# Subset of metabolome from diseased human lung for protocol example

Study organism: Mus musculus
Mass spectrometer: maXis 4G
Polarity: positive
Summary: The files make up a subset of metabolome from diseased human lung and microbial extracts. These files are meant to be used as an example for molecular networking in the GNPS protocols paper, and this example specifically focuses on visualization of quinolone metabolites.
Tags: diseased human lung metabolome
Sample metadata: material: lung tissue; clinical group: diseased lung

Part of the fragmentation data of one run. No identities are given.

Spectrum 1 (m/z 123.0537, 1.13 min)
123.055 (100.0)
106.029 (11.8)
95.041 (3.9)

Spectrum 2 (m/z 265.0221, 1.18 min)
255.048 (5.8)
246.142 (5.8)
238.028 (6.7)
237.031 (11.9)
237.007 (5.9)
227.010 (5.1)
219.015 (5.5)
211.016 (6.5)
207.087 (3.9)
201.001 (6.2)
193.000 (11.7)
192.012 (4.5)
191.014 (3.9)
183.005 (4.0)
175.997 (4.1)
174.988 (15.8)
165.051 (6.6)
155.116 (6.7)
153.048 (5.9)
147.000 (10.6)
137.985 (4.2)
137.044 (100.0)
136.061 (40.5)
133.102 (14.4)
132.101 (88.3)
128.984 (12.6)
119.032 (5.5)
100.993 (8.5)

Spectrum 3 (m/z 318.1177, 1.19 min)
231.020 (9.3)
228.004 (4.5)
189.130 (6.1)
183.080 (5.7)
182.080 (49.5)
166.048 (6.1)
165.055 (29.4)
154.944 (7.4)
147.038 (6.8)
137.082 (4.8)
137.045 (100.0)
136.074 (32.5)
132.097 (4.2)
123.042 (4.5)
119.042 (9.1)
91.048 (4.1)

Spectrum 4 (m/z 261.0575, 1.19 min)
261.055 (9.4)
255.038 (5.9)
237.027 (4.3)
229.030 (4.7)
221.010 (3.8)
219.017 (12.1)
218.991 (10.0)
206.968 (4.3)
192.993 (5.9)
191.018 (9.3)
182.088 (3.7)
182.067 (3.9)
173.005 (4.5)
146.983 (9.6)
137.045 (6.0)
136.082 (3.7)
132.102 (100.0)
132.065 (3.8)
128.987 (6.7)
123.050 (5.9)
113.065 (4.7)
110.037 (6.5)
100.996 (3.9)

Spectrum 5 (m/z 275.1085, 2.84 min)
275.110 (100.0)
272.923 (4.3)
270.918 (4.1)
269.906 (3.8)
257.964 (9.0)
252.953 (6.3)
250.939 (7.1)
238.920 (3.8)
236.924 (5.8)
235.940 (8.3)
234.950 (36.9)
232.919 (5.2)
230.931 (3.7)
228.907 (3.9)
218.938 (8.2)
216.940 (22.1)
213.912 (6.1)
199.922 (8.4)
198.928 (21.3)
184.944 (4.2)
180.956 (5.9)
180.932 (9.7)
178.922 (4.0)
162.938 (9.3)
158.923 (9.5)
144.087 (6.1)
134.947 (7.2)

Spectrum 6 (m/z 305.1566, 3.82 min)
305.155 (100.0)
269.919 (6.2)
266.901 (4.1)
265.910 (6.1)
264.908 (4.4)
263.904 (13.1)
260.924 (7.7)
251.909 (4.4)
245.897 (17.3)
237.880 (8.3)
227.881 (9.2)
212.922 (3.8)
162.939 (4.6)

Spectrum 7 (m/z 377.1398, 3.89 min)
377.141 (100.0)
359.883 (3.9)
358.897 (5.5)
356.880 (5.2)
335.863 (4.0)
333.843 (3.9)
329.882 (6.3)
327.888 (6.8)
320.860 (10.6)
319.142 (29.2)
300.891 (4.1)
272.879 (3.8)
261.124 (5.3)
245.878 (4.2)
209.869 (4.0)
171.054 (3.9)

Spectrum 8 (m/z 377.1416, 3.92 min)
377.142 (100.0)
357.855 (4.0)
355.852 (6.8)
338.884 (3.5)
337.018 (3.9)
329.876 (6.0)
328.852 (4.0)
327.889 (5.3)
319.132 (22.7)
311.874 (6.8)
261.112 (4.6)

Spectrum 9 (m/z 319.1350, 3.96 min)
319.135 (100.0)
269.913 (2.1)
262.127 (2.0)
261.128 (11.5)
254.924 (1.4)
234.865 (1.5)
196.081 (1.5)
130.066 (2.5)

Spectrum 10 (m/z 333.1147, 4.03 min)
333.115 (100.0)
317.924 (1.0)
312.915 (2.4)
311.052 (1.0)
305.951 (1.6)
299.891 (1.9)
290.896 (1.7)
277.074 (1.1)
276.119 (1.5)
275.109 (12.4)
261.874 (1.3)
260.907 (1.3)
258.901 (1.5)
258.864 (1.7)
255.865 (1.1)
217.108 (2.7)

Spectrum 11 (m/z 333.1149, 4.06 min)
333.116 (100.0)
331.064 (0.9)
303.928 (0.9)
301.890 (1.0)
299.882 (1.0)
294.926 (1.3)
293.051 (1.1)
287.100 (1.6)
276.110 (1.4)
275.107 (10.8)
272.862 (0.9)
260.914 (1.6)
254.859 (1.0)
231.065 (0.9)
217.102 (2.8)

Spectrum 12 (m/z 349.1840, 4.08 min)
349.180 (100.0)
330.894 (4.1)
329.885 (6.2)
327.144 (7.9)
321.400 (3.9)
318.870 (7.0)
317.902 (3.8)
306.080 (3.6)
299.889 (5.3)
292.851 (3.8)
291.783 (3.7)
291.080 (8.9)
288.891 (3.5)
269.916 (3.6)
264.899 (4.4)
261.922 (5.9)
254.878 (6.8)
245.131 (3.7)
221.060 (3.7)
214.923 (4.8)
203.048 (4.7)
189.044 (5.2)
159.027 (6.0)
129.103 (8.2)
115.006 (12.0)

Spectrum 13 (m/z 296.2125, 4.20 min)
296.214 (100.0)
287.715 (2.0)
276.899 (2.6)
258.896 (3.2)
252.912 (3.0)
251.919 (3.6)
238.174 (6.1)
232.929 (3.7)
214.906 (2.9)
200.885 (2.0)
179.142 (3.3)
174.139 (2.6)
169.110 (1.8)
161.138 (2.2)
159.110 (1.8)
158.117 (10.4)
156.137 (2.7)
151.120 (3.5)
116.106 (3.5)
116.069 (4.5)
113.055 (3.4)
107.088 (1.8)
98.088 (3.4)
95.082 (1.9)

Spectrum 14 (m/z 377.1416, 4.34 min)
377.142 (100.0)
356.880 (1.0)
354.876 (1.0)
338.875 (1.1)
333.176 (1.0)
332.148 (1.1)
331.109 (1.1)
329.886 (1.2)
329.154 (1.1)
328.667 (1.8)
321.124 (2.3)
320.685 (0.8)
320.146 (4.6)
320.122 (4.9)
319.134 (22.1)
311.861 (1.0)
290.886 (1.1)
277.086 (1.1)
262.122 (1.8)
261.133 (4.2)
251.070 (1.0)
233.068 (1.8)
230.156 (1.1)
207.045 (0.9)
190.047 (1.3)
189.031 (1.9)
159.086 (1.1)
129.099 (1.3)

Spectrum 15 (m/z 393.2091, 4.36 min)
393.207 (100.0)
377.891 (1.3)
372.893 (1.3)
368.890 (1.7)
354.896 (2.0)
351.856 (1.4)
348.870 (1.3)
339.192 (1.5)
336.886 (2.8)
336.113 (1.6)
335.104 (2.5)
334.883 (1.6)
328.250 (1.6)
316.850 (1.2)
291.099 (1.5)
290.881 (1.2)
277.081 (1.8)
251.079 (1.5)
247.084 (1.7)
245.072 (1.9)
233.069 (3.8)
221.049 (2.0)
203.060 (1.7)
177.035 (2.5)
163.035 (1.9)
159.028 (2.5)
145.014 (1.7)
138.066 (1.7)

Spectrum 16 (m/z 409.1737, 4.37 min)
407.185 (100.0)
368.887 (8.3)
358.157 (7.0)
357.854 (3.9)
351.181 (3.7)
350.174 (10.3)
349.336 (4.4)
349.177 (24.6)
340.884 (4.0)
334.870 (3.9)
332.846 (5.9)
324.154 (4.0)
318.867 (5.4)
306.028 (3.6)
291.075 (4.1)
282.908 (4.0)
261.125 (3.5)
233.920 (3.7)
227.079 (3.9)
212.148 (3.9)
129.097 (4.0)

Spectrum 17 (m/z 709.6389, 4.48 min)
707.240 (9.2)
705.374 (10.4)
694.788 (10.4)
661.562 (9.4)
661.490 (10.8)
661.347 (20.1)
661.140 (13.9)
658.316 (9.2)
489.211 (9.4)
442.200 (9.1)
424.219 (9.1)
344.123 (12.7)
258.125 (9.2)
244.129 (17.5)
240.128 (12.5)
226.117 (23.9)
216.134 (17.6)
215.138 (9.0)
213.084 (18.9)
198.121 (10.1)
185.129 (12.1)
185.086 (9.2)
171.071 (12.7)
157.100 (9.4)
130.054 (13.1)
129.102 (100.0)
120.086 (8.9)
102.053 (15.9)

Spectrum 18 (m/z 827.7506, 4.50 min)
700.383 (10.9)
601.302 (11.6)
544.215 (14.6)
544.167 (12.1)
543.274 (14.8)
442.228 (12.2)
424.221 (12.2)
415.169 (10.9)
381.204 (10.4)
373.170 (10.7)
355.161 (10.7)
344.135 (16.8)
313.184 (14.8)
258.109 (12.1)
244.118 (14.4)
240.132 (29.1)
240.088 (12.1)
226.119 (25.6)
217.085 (21.7)
215.135 (13.1)
213.083 (28.1)
200.100 (14.7)
198.119 (13.7)
195.122 (10.5)
184.111 (10.3)
130.108 (10.9)
129.102 (100.0)
104.053 (10.4)

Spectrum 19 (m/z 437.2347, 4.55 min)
437.236 (100.0)
434.907 (1.2)
409.933 (1.3)
407.861 (1.0)
396.886 (1.5)
392.846 (1.2)
385.835 (1.2)
379.131 (1.9)
378.868 (1.3)
378.835 (1.3)
366.894 (1.6)
360.865 (1.2)
350.881 (1.4)
342.851 (1.2)
332.865 (1.0)
322.066 (1.0)
314.836 (1.3)
302.874 (1.9)
291.112 (1.6)
277.082 (2.1)
251.085 (1.3)
247.086 (1.8)
233.070 (1.2)
221.057 (1.3)
203.064 (1.4)
129.095 (1.3)
120.078 (1.6)
115.005 (1.1)

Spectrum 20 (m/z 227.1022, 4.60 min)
227.103 (100.0)
210.975 (4.0)
207.055 (12.4)
205.090 (23.4)
196.076 (4.8)
189.043 (9.1)
184.967 (11.5)
174.973 (4.7)
167.953 (6.7)
166.956 (6.3)
164.925 (4.0)
161.066 (4.1)
148.944 (5.6)
145.016 (7.0)
138.962 (7.0)
120.954 (4.0)
100.992 (5.4)

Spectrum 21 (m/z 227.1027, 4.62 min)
227.102 (100.0)
205.090 (13.1)
205.033 (3.1)
200.952 (6.2)
192.944 (3.1)
191.938 (3.7)
189.041 (7.6)
184.966 (5.0)
183.070 (9.5)
166.944 (6.0)
163.024 (8.9)
156.976 (4.6)
145.016 (8.1)
138.968 (7.5)
118.999 (5.8)
100.990 (4.2)

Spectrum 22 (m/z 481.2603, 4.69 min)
481.263 (100.0)
441.929 (1.5)
423.145 (1.4)
420.864 (1.7)
326.134 (1.8)
324.140 (1.4)
321.120 (2.0)
320.134 (1.8)
305.007 (1.2)
277.089 (1.8)
252.143 (1.2)
251.086 (1.2)
203.057 (1.6)
159.034 (1.9)
141.103 (1.2)

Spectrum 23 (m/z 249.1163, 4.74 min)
249.116 (100.0)
234.944 (3.0)
233.067 (4.6)
232.926 (3.1)
227.108 (12.0)
219.074 (3.2)
212.916 (3.4)
207.055 (3.2)
205.945 (3.0)
200.942 (3.1)
191.935 (5.1)
189.045 (11.0)
183.076 (3.6)
182.930 (4.9)
175.050 (3.1)
172.972 (3.8)
163.026 (6.4)
161.059 (8.2)
155.928 (3.5)
145.018 (17.8)
139.056 (5.9)
126.031 (4.9)
100.987 (4.2)

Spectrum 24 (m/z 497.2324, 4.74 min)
497.238 (55.5)
495.240 (100.0)
453.145 (4.6)
451.264 (5.0)
438.237 (7.3)
437.236 (22.6)
402.825 (5.5)
382.179 (4.8)
261.062 (2.9)
251.159 (4.0)
237.124 (4.7)
223.157 (3.6)
220.099 (5.2)
160.042 (3.8)

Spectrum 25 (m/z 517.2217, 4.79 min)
517.221 (100.0)
498.492 (4.2)
480.279 (4.6)
459.248 (4.5)
427.332 (4.2)
415.776 (5.4)
328.146 (4.7)
239.077 (4.4)
222.974 (4.6)
193.043 (4.3)
159.098 (4.2)
155.084 (9.6)
129.104 (6.9)
110.069 (4.6)

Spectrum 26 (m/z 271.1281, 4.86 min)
271.129 (100.0)
260.922 (5.7)
253.917 (5.1)
251.074 (6.6)
249.118 (8.5)
239.935 (5.6)
233.071 (11.9)
227.083 (4.4)
212.920 (5.4)
207.054 (7.1)
205.083 (4.2)
203.915 (7.9)
189.045 (18.5)
182.942 (4.6)
174.060 (5.5)
165.041 (6.8)
163.035 (6.4)
161.059 (8.8)
145.013 (20.4)
100.993 (11.3)

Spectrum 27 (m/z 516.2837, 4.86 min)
516.290 (100.0)
514.222 (37.5)
514.181 (29.5)
503.281 (32.6)
486.942 (64.8)
461.113 (31.4)
402.159 (34.9)
298.179 (38.6)
258.138 (42.1)
247.113 (29.5)
240.143 (29.9)
233.168 (48.5)
214.109 (28.0)
186.132 (51.9)
185.089 (47.7)
171.152 (33.3)
157.100 (76.1)
147.103 (41.3)
129.105 (56.4)
120.081 (36.0)
103.043 (33.7)

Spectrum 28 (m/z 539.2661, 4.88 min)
539.267 (100.0)
537.083 (2.0)
508.016 (2.0)
507.502 (2.2)
498.975 (1.8)
498.493 (5.4)
498.468 (2.7)
483.268 (2.9)
482.260 (4.5)
481.967 (1.5)
481.264 (33.5)
480.485 (1.5)
464.879 (2.6)
464.816 (1.8)
455.550 (1.5)
451.847 (1.4)
446.872 (1.7)
437.252 (1.5)
428.876 (3.7)
428.841 (2.8)
410.840 (1.3)
392.838 (2.6)
350.885 (2.3)
255.140 (1.4)
243.142 (2.8)
197.129 (1.6)
136.078 (2.0)
114.040 (1.3)

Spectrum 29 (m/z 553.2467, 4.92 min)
553.248 (100.0)
551.271 (3.1)
547.244 (3.2)
545.213 (3.7)
519.863 (3.9)
519.508 (4.0)
497.234 (6.6)
497.185 (4.9)
496.248 (16.0)
495.243 (30.3)
453.195 (3.6)
438.233 (3.8)
437.229 (11.2)
324.134 (4.5)
277.090 (3.3)
276.128 (4.4)
236.099 (3.1)
233.073 (4.7)
231.109 (3.5)
120.082 (4.7)

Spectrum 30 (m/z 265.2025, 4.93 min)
265.205 (100.0)
263.094 (8.7)
245.901 (3.8)
245.175 (11.1)
244.934 (7.2)
244.179 (31.7)
240.086 (6.6)
235.173 (13.5)
234.102 (6.8)
225.089 (5.8)
212.915 (4.1)
207.155 (9.3)
206.163 (4.1)
205.168 (5.7)
205.073 (4.2)
203.913 (4.1)
203.083 (8.2)
200.163 (5.3)
198.154 (15.4)
197.138 (6.0)
190.068 (5.4)
185.074 (3.9)
183.078 (7.0)
181.066 (9.5)
146.043 (6.3)
145.018 (6.4)
131.087 (5.5)
96.079 (5.7)

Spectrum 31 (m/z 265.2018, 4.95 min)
265.203 (100.0)
263.102 (10.4)
256.201 (5.4)
245.187 (10.7)
244.931 (6.1)
244.177 (44.3)
235.174 (16.0)
234.956 (4.9)
230.926 (4.1)
213.156 (5.9)
212.079 (4.9)
207.167 (12.4)
206.172 (10.7)
205.169 (3.3)
205.066 (3.5)
203.072 (5.5)
199.146 (3.3)
198.928 (10.2)
198.155 (10.0)
197.131 (5.3)
193.129 (3.1)
184.981 (3.1)
180.949 (4.2)
171.004 (2.9)
159.126 (3.4)
143.083 (6.1)
131.079 (5.2)

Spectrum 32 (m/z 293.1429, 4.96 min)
293.142 (100.0)
291.110 (5.1)
278.920 (9.2)
277.089 (7.2)
271.138 (10.0)
269.926 (5.7)
260.914 (9.1)
233.881 (5.7)
233.067 (7.8)
230.931 (8.4)
224.883 (5.7)
221.064 (8.9)
215.886 (8.9)
207.058 (11.6)
189.040 (5.0)
163.026 (8.1)
162.068 (5.0)
161.055 (5.1)
145.013 (6.1)

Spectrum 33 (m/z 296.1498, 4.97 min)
296.151 (100.0)
294.139 (7.0)
276.909 (8.3)
247.084 (7.8)
242.914 (6.1)
233.071 (11.1)
214.914 (8.8)
212.919 (11.1)
207.063 (13.9)
195.048 (8.2)
189.050 (8.3)
189.031 (6.6)
188.051 (6.1)
158.929 (5.1)
145.007 (9.5)
140.905 (8.1)

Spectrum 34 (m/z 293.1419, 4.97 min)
293.142 (100.0)
277.091 (8.3)
251.078 (4.8)
233.071 (9.6)
219.077 (3.6)
207.053 (7.6)
189.041 (10.7)
183.073 (3.2)
161.055 (5.0)
145.013 (7.7)
139.048 (6.1)

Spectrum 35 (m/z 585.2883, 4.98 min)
585.293 (29.6)
583.296 (100.0)
582.386 (2.4)
527.271 (2.7)
526.290 (8.7)
525.292 (18.5)
467.170 (2.5)
458.854 (2.3)
410.807 (2.7)
127.083 (4.4)

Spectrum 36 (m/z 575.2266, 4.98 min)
575.225 (100.0)
573.339 (10.4)
573.266 (5.9)
572.314 (24.1)
571.308 (10.6)
531.238 (7.0)
518.201 (8.0)
517.220 (45.5)
489.050 (9.5)
468.124 (9.1)
457.234 (6.8)
457.193 (7.3)
419.091 (6.1)
358.145 (8.2)
346.197 (5.7)
324.114 (5.3)
270.090 (10.0)
201.126 (9.1)
155.085 (5.5)
113.074 (5.2)

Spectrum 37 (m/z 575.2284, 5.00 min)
575.228 (100.0)
573.308 (10.5)
572.327 (19.7)
572.267 (7.9)
571.326 (5.9)
542.704 (5.8)
519.233 (5.0)
518.230 (10.7)
518.192 (8.3)
517.226 (22.2)
515.879 (5.9)
498.248 (6.2)
434.132 (4.9)
419.090 (5.9)
394.179 (5.1)
271.128 (8.1)
251.151 (5.3)
230.086 (7.3)
129.097 (6.2)

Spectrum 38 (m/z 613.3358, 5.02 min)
613.341 (100.0)
611.591 (1.8)
566.937 (3.2)
520.272 (2.1)
193.102 (1.8)

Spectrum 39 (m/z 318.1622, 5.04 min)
318.163 (100.0)
315.670 (6.2)
292.878 (6.4)
270.923 (5.0)
260.909 (4.6)
245.127 (5.0)
241.947 (4.2)
233.062 (6.6)
218.957 (6.1)
215.063 (4.8)
189.048 (6.5)

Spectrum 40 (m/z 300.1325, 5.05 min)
300.134 (100.0)
278.116 (9.5)
271.134 (5.7)
269.108 (5.1)
249.114 (23.5)
247.099 (9.0)
240.104 (5.5)
239.071 (5.2)
233.062 (9.0)
227.099 (9.2)
225.082 (8.7)
205.090 (14.3)
204.095 (8.8)
203.074 (5.3)
196.067 (5.1)
194.908 (7.6)
189.047 (11.9)
183.069 (5.2)
182.067 (6.1)
181.062 (15.3)
177.042 (7.8)
168.051 (9.2)
163.034 (8.6)
161.065 (10.4)
152.993 (6.4)
147.091 (7.7)
145.005 (5.9)
139.044 (6.4)

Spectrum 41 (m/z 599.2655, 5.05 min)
599.270 (38.7)
597.272 (100.0)
596.626 (4.3)
541.219 (3.0)
540.263 (5.3)
539.252 (27.5)
497.245 (5.7)
482.262 (3.9)
481.266 (5.1)
479.087 (3.8)
331.182 (3.2)
276.180 (3.6)
251.075 (3.0)
203.057 (3.0)

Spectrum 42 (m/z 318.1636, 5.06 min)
318.165 (100.0)
316.161 (4.5)
316.134 (2.5)
291.899 (2.3)
288.887 (2.4)
270.922 (2.2)
255.029 (2.2)
247.091 (3.5)
240.930 (2.6)
233.892 (2.4)
223.922 (2.3)
189.040 (4.1)
186.054 (4.3)
115.000 (2.4)

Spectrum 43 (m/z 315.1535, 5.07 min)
315.156 (100.0)
312.916 (13.0)
295.893 (7.7)
294.923 (32.8)
293.905 (10.1)
287.908 (7.0)
278.892 (10.6)
276.909 (12.2)
276.846 (8.0)
272.069 (7.0)
233.064 (18.8)
196.080 (6.7)
189.049 (9.7)
166.069 (12.5)
161.064 (7.8)
120.078 (10.7)

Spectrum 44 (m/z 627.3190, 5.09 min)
627.320 (100.0)
571.295 (2.0)
570.316 (6.2)
569.319 (13.9)
557.156 (2.9)
525.274 (1.7)
506.226 (2.4)
341.164 (1.8)
326.107 (1.8)
230.101 (1.7)
219.133 (1.7)
120.085 (3.6)

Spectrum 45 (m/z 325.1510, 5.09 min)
325.154 (100.0)
323.136 (11.0)
233.060 (5.4)
203.055 (5.1)
163.031 (5.6)

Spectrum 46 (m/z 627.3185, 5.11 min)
627.320 (100.0)
625.785 (0.9)
625.073 (1.0)
623.428 (0.8)
606.347 (0.7)
575.726 (0.8)
571.331 (1.5)
571.299 (1.0)
570.318 (4.9)
569.307 (20.2)
569.056 (0.7)
561.735 (0.7)
525.296 (0.8)
415.120 (0.8)
230.112 (0.7)
173.123 (1.1)
129.096 (1.2)

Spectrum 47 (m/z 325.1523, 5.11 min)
325.153 (100.0)
323.145 (6.9)
281.895 (5.7)
264.890 (3.6)
233.077 (8.1)

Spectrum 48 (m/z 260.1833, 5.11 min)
260.186 (100.0)
252.962 (7.3)
244.937 (6.0)
236.957 (5.4)
234.946 (14.0)
218.930 (7.5)
217.936 (4.4)
216.941 (7.2)
212.905 (5.0)
210.922 (7.9)
201.112 (31.0)
198.927 (12.5)
194.904 (7.7)
182.985 (6.7)
124.970 (5.7)

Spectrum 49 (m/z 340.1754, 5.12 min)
340.175 (100.0)
337.655 (6.4)
319.123 (6.4)
317.889 (4.1)
299.896 (3.7)
290.886 (10.4)
269.924 (6.6)
263.872 (3.9)
131.054 (3.9)

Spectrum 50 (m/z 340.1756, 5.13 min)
340.178 (100.0)
338.180 (3.4)
338.118 (2.8)
337.672 (5.0)
322.919 (4.3)
312.867 (5.0)
292.893 (3.0)
288.938 (2.6)
286.154 (4.5)
270.935 (2.9)
269.916 (4.5)
268.925 (2.5)
258.923 (5.0)

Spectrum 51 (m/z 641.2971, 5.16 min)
641.302 (100.0)
639.352 (5.2)
585.302 (5.4)
584.298 (5.7)
584.255 (5.6)
583.293 (24.2)
525.291 (4.3)
465.874 (5.4)
410.803 (4.1)
392.841 (4.0)
387.068 (6.6)
215.109 (3.8)
126.056 (3.7)
